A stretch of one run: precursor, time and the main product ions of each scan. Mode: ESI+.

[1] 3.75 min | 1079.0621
m/z:102.056 I:0.235
m/z:120.082 I:1.000
m/z:136.075 I:0.762
m/z:147.078 I:0.299
m/z:204.088 I:0.290
m/z:248.126 I:0.369
m/z:258.145 I:0.207
m/z:274.095 I:0.302
m/z:288.155 I:0.634
m/z:398.201 I:0.226
m/z:416.219 I:0.616
m/z:440.238 I:0.290
m/z:512.265 I:0.223
m/z:558.571 I:0.223
m/z:815.419 I:0.223
m/z:868.204 I:0.207
m/z:991.554 I:0.299
m/z:1003.891 I:0.271
m/z:1028.006 I:0.342
m/z:1049.805 I:0.235
m/z:1054.600 I:0.244
m/z:1071.562 I:0.311

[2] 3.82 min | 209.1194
m/z:121.027 I:0.075
m/z:125.990 I:0.051
m/z:139.043 I:0.099
m/z:140.050 I:0.065
m/z:166.081 I:0.075
m/z:209.121 I:1.000

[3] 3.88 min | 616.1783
m/z:195.958 I:0.034
m/z:252.111 I:0.036
m/z:328.161 I:0.034
m/z:333.207 I:0.041
m/z:337.232 I:0.037
m/z:369.013 I:0.041
m/z:419.773 I:0.036
m/z:452.726 I:0.036
m/z:455.048 I:0.034
m/z:474.366 I:0.036
m/z:480.217 I:0.047
m/z:498.147 I:0.048
m/z:499.155 I:0.087
m/z:500.975 I:0.038
m/z:511.498 I:0.051
m/z:521.965 I:0.037
m/z:541.460 I:0.048
m/z:557.173 I:0.096
m/z:558.022 I:0.040
m/z:558.158 I:0.095
m/z:586.275 I:0.049
m/z:616.176 I:1.000

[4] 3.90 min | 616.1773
m/z:95.091 I:0.024
m/z:168.974 I:0.032
m/z:250.911 I:0.053
m/z:313.160 I:0.029
m/z:333.207 I:0.031
m/z:340.880 I:0.032
m/z:365.851 I:0.024
m/z:372.126 I:0.026
m/z:393.960 I:0.024
m/z:413.979 I:0.033
m/z:468.816 I:0.027
m/z:498.144 I:0.128
m/z:499.144 I:0.026
m/z:541.144 I:0.026
m/z:548.650 I:0.028
m/z:557.164 I:0.269
m/z:558.001 I:0.026
m/z:558.169 I:0.082
m/z:559.176 I:0.028
m/z:613.289 I:0.024
m/z:614.178 I:0.078
m/z:616.177 I:1.000

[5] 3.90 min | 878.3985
m/z:256.164 I:0.055
m/z:308.128 I:1.000
m/z:309.132 I:0.216
m/z:326.138 I:0.108
m/z:327.139 I:0.043
m/z:328.147 I:0.041
m/z:364.194 I:0.031
m/z:495.726 I:0.033
m/z:593.272 I:0.298
m/z:594.258 I:0.064
m/z:594.289 I:0.056
m/z:657.251 I:0.035
m/z:761.390 I:0.039
m/z:813.721 I:0.049
m/z:845.406 I:0.036
m/z:850.594 I:0.043
m/z:854.210 I:0.049
m/z:858.769 I:0.043
m/z:861.417 I:0.046
m/z:861.950 I:0.038
m/z:863.838 I:0.041
m/z:875.287 I:0.037

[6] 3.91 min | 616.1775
m/z:116.004 I:0.015
m/z:254.940 I:0.027
m/z:279.224 I:0.014
m/z:286.089 I:0.015
m/z:311.947 I:0.026
m/z:395.186 I:0.018
m/z:456.183 I:0.017
m/z:496.158 I:0.024
m/z:497.157 I:0.022
m/z:498.148 I:0.107
m/z:500.163 I:0.025
m/z:513.184 I:0.015
m/z:518.822 I:0.016
m/z:526.147 I:0.017
m/z:544.308 I:0.014
m/z:557.164 I:0.211
m/z:558.172 I:0.121
m/z:559.172 I:0.024
m/z:568.800 I:0.020
m/z:593.141 I:0.015
m/z:614.184 I:0.064
m/z:616.177 I:1.000

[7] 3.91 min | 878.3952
m/z:86.097 I:0.072
m/z:104.058 I:0.047
m/z:120.078 I:0.047
m/z:226.955 I:0.049
m/z:302.158 I:0.044
m/z:308.126 I:1.000
m/z:309.131 I:0.252
m/z:326.140 I:0.047
m/z:328.150 I:0.056
m/z:412.159 I:0.043
m/z:498.261 I:0.044
m/z:524.256 I:0.045
m/z:593.271 I:0.251
m/z:594.266 I:0.090
m/z:667.846 I:0.041
m/z:742.220 I:0.068
m/z:764.979 I:0.087
m/z:821.517 I:0.051
m/z:829.501 I:0.045
m/z:843.102 I:0.133
m/z:863.112 I:0.069
m/z:874.217 I:0.074

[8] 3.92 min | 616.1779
m/z:207.983 I:0.013
m/z:228.916 I:0.013
m/z:259.146 I:0.015
m/z:263.998 I:0.016
m/z:290.924 I:0.015
m/z:333.202 I:0.013
m/z:365.154 I:0.013
m/z:393.964 I:0.014
m/z:443.321 I:0.020
m/z:449.891 I:0.020
m/z:475.990 I:0.013
m/z:478.001 I:0.020
m/z:498.146 I:0.072
m/z:499.161 I:0.052
m/z:543.152 I:0.018
m/z:557.164 I:0.271
m/z:558.020 I:0.016
m/z:558.166 I:0.103
m/z:591.228 I:0.017
m/z:614.078 I:0.026
m/z:614.176 I:0.074
m/z:616.177 I:1.000

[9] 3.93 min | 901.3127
m/z:126.056 I:0.062
m/z:160.087 I:0.058
m/z:185.103 I:0.060
m/z:195.118 I:0.060
m/z:204.091 I:0.069
m/z:237.139 I:0.051
m/z:330.175 I:0.055
m/z:557.163 I:0.084
m/z:557.950 I:0.064
m/z:558.161 I:0.075
m/z:614.180 I:0.069
m/z:616.177 I:1.000
m/z:617.188 I:0.256
m/z:730.760 I:0.073
m/z:817.821 I:0.123
m/z:831.005 I:0.071
m/z:841.113 I:0.108
m/z:841.922 I:0.057
m/z:868.221 I:0.089
m/z:869.024 I:0.068
m/z:886.989 I:0.055
m/z:888.424 I:0.090

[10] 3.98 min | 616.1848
m/z:191.186 I:0.019
m/z:199.120 I:0.025
m/z:296.984 I:0.018
m/z:415.974 I:0.020
m/z:422.825 I:0.022
m/z:455.190 I:0.019
m/z:456.871 I:0.022
m/z:490.006 I:0.020
m/z:494.208 I:0.021
m/z:498.131 I:0.034
m/z:499.141 I:0.031
m/z:537.010 I:0.022
m/z:541.994 I:0.020
m/z:545.176 I:0.021
m/z:557.160 I:0.101
m/z:557.781 I:0.025
m/z:558.177 I:0.028
m/z:559.164 I:0.019
m/z:596.106 I:0.019
m/z:612.967 I:0.026
m/z:614.182 I:0.081
m/z:616.178 I:1.000

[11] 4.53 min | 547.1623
m/z:148.007 I:0.104
m/z:182.977 I:0.104
m/z:227.072 I:0.101
m/z:233.156 I:0.108
m/z:245.201 I:0.108
m/z:255.067 I:0.122
m/z:256.072 I:0.111
m/z:289.187 I:0.104
m/z:294.170 I:0.149
m/z:305.226 I:0.115
m/z:317.199 I:0.122
m/z:323.183 I:0.104
m/z:347.052 I:0.128
m/z:411.212 I:0.108
m/z:417.224 I:0.104
m/z:419.029 I:0.111
m/z:430.309 I:0.111
m/z:462.697 I:0.104
m/z:500.837 I:0.118
m/z:530.151 I:0.174
m/z:545.406 I:0.125
m/z:547.157 I:1.000

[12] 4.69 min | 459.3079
m/z:81.070 I:0.105
m/z:115.041 I:0.096
m/z:141.127 I:0.090
m/z:165.091 I:0.195
m/z:179.146 I:0.126
m/z:181.137 I:0.117
m/z:207.069 I:0.111
m/z:225.163 I:0.111
m/z:233.091 I:0.105
m/z:245.224 I:0.093
m/z:252.188 I:0.105
m/z:296.125 I:0.135
m/z:311.128 I:0.096
m/z:328.172 I:0.123
m/z:376.343 I:0.108
m/z:399.340 I:0.147
m/z:424.933 I:0.117
m/z:425.282 I:0.117
m/z:425.344 I:0.102
m/z:457.128 I:0.120
m/z:457.303 I:0.347
m/z:459.312 I:1.000

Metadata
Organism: Homo sapiens
Mass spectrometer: maXis
Preparation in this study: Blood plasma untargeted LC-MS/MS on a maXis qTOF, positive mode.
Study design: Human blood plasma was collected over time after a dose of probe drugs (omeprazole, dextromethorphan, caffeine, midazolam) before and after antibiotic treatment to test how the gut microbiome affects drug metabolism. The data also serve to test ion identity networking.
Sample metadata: method: LC-MS/MS positive mode maXis; material: blood plasma; clinical group: before antibiotics; time: 060 min after dosing; treatment: probe drugs (omeprazole, dextromethorphan, caffeine, midazolam)
Project: INN - Drug Metabolism Blood
Accession: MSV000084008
